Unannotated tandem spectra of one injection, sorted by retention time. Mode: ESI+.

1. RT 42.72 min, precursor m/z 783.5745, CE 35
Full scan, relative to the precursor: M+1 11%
351.3195 173
462.3280 184
502.4211 692
503.3087 920
508.8822 196
520.2870 232
521.4036 327
590.4937 360
591.3563 299
600.7961 186
627.1425 290
642.2924 684
648.7139 188
694.2853 197
728.6976 393
748.4327 283
755.6829 319
765.2225 999

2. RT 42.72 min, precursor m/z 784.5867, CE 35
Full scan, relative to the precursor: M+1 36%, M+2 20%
387.3042 343
502.4479 380
503.3826 84
504.3648 127
520.4489 221
521.2549 100
522.3163 217
553.9641 155
572.3283 64
599.3918 115
628.2924 116
629.2237 84
634.0908 119
643.3842 999
686.4897 238
689.6115 56
714.9011 87
766.2953 238

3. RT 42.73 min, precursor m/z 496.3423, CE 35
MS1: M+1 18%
184.0648 359
478.3279 999

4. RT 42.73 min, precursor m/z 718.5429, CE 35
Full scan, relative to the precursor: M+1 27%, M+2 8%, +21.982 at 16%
577.4113 999

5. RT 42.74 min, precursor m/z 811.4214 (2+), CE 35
666.2939 148
680.2269 549
680.9770 171
722.7823 122
728.0224 68
736.7837 999
737.4710 361
788.5522 217
793.2937 44
794.0502 84
802.1559 52
1065.3992 40
1066.5090 65
1164.4818 90
1165.4950 234
1166.4635 67
1221.4922 43
1222.4971 80

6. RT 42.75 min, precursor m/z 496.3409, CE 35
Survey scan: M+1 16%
184.0676 360
478.3695 999

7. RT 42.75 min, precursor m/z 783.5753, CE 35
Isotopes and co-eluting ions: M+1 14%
325.2178 140
453.9020 218
498.4935 258
502.2612 999
503.4278 409
520.1027 874
521.4854 703
536.3335 227
558.8038 420
571.9300 144
574.7021 219
621.2800 192
662.1443 375
665.3045 236
685.4719 279
733.2698 535
755.7403 151
765.1863 564

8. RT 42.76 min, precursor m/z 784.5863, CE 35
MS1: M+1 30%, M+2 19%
387.2584 162
502.3408 209
503.4893 121
504.4628 88
520.3616 120
522.4203 74
553.4243 133
559.0493 72
599.3469 108
601.5550 147
643.3743 999
643.9754 62
667.7023 51
683.5589 55
686.5429 70
721.2668 63
765.6008 144
766.4349 394

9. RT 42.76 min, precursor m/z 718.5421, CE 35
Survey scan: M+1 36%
577.4271 999

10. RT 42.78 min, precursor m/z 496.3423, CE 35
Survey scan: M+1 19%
184.1201 382
478.3537 999

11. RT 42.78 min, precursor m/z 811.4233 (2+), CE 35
665.9492 50
666.5817 107
680.3746 601
722.9781 156
728.4953 47
736.4127 227
737.0369 999
737.9800 60
788.3290 199
789.0557 47
793.7825 106
995.4930 45
1065.4541 42
1066.4592 62
1164.6022 102
1165.5399 165
1166.4476 49
1222.4932 74

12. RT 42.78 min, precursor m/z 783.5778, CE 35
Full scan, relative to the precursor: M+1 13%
375.2889 202
433.2240 196
467.5107 484
468.4512 258
493.5786 194
502.5150 207
503.4132 999
520.1201 639
521.5078 168
586.1837 156
599.9023 181
642.4402 522
653.4476 230
685.6182 151
694.2953 238
731.3014 313
765.4161 567
766.1010 251

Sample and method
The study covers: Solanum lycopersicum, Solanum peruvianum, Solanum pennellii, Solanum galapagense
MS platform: LTQ-FT (Thermo Fisher Scientific)
Sample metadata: cultivar: Micro-Tom; organism: Solanum lycopersicum; tissue: fruit
Data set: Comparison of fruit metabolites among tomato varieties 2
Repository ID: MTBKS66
